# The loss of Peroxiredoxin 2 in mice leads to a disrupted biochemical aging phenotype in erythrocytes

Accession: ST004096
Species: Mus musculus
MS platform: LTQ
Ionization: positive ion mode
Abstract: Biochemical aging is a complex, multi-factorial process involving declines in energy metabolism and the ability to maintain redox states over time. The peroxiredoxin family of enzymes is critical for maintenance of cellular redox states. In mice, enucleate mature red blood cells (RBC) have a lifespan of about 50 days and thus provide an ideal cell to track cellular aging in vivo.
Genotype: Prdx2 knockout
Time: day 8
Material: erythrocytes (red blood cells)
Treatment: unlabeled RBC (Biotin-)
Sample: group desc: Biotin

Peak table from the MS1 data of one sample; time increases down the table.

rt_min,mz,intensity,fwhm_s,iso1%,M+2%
4.78,321.4,1.5e4,2,-,-
4.78,238.1,1.4e4,9,-,-
4.78,585.6,1.4e4,1,-,-
4.78,453.4,1.2e4,2,-,-
4.79,663.2,8.8e4,2,-,-
4.79,670.8,7.2e4,2,-,-
4.79,667.7,6.4e4,2,-,-
4.79,811.1,6.1e4,3,-,-
4.79,650.3,5.1e4,2,-,-
4.79,831.1,4.1e4,2,-,-
4.79,265.1,2.0e4,4,-,-
4.79,836.0,1.5e4,2,-,-
4.79,842.6,1.3e4,3,-,-
4.80,671.8,8.5e4,2,-,-
4.80,554.3,7.6e4,3,-,-
4.80,566.7,6.3e4,2,-,-
4.80,560.1,5.9e4,4,-,-
4.80,567.5,5.2e4,2,-,-
4.80,840.0,5.1e4,2,-,-
4.80,833.1,3.7e4,2,-,-
4.80,273.2,2.5e4,4,-,-
4.80,824.5,2.2e4,2,-,-
4.80,333.3,1.9e4,2,-,-
4.80,320.2,1.4e4,6,-,-
4.80,474.3,1.3e4,2,-,-
4.80,343.6,1.2e4,4,-,-
4.80,272.2,5.9e4,2,-,-
4.80,862.3,5.7e4,2,-,-
4.80,865.9,5.7e4,2,-,-
4.80,570.4,5.6e4,2,-,-
4.80,255.3,4.9e4,3,-,-
4.80,844.0,3.7e4,2,31,-
4.80,258.0,2.8e4,4,-,-
4.80,834.5,2.7e4,2,-,-
4.80,266.3,2.6e4,3,-,-
4.80,342.5,1.8e4,3,-,-
4.81,581.3,7.2e4,3,-,-
4.81,857.5,5.9e4,3,-,-
4.81,355.2,2.2e4,2,-,-
4.81,856.5,1.6e4,3,-,-
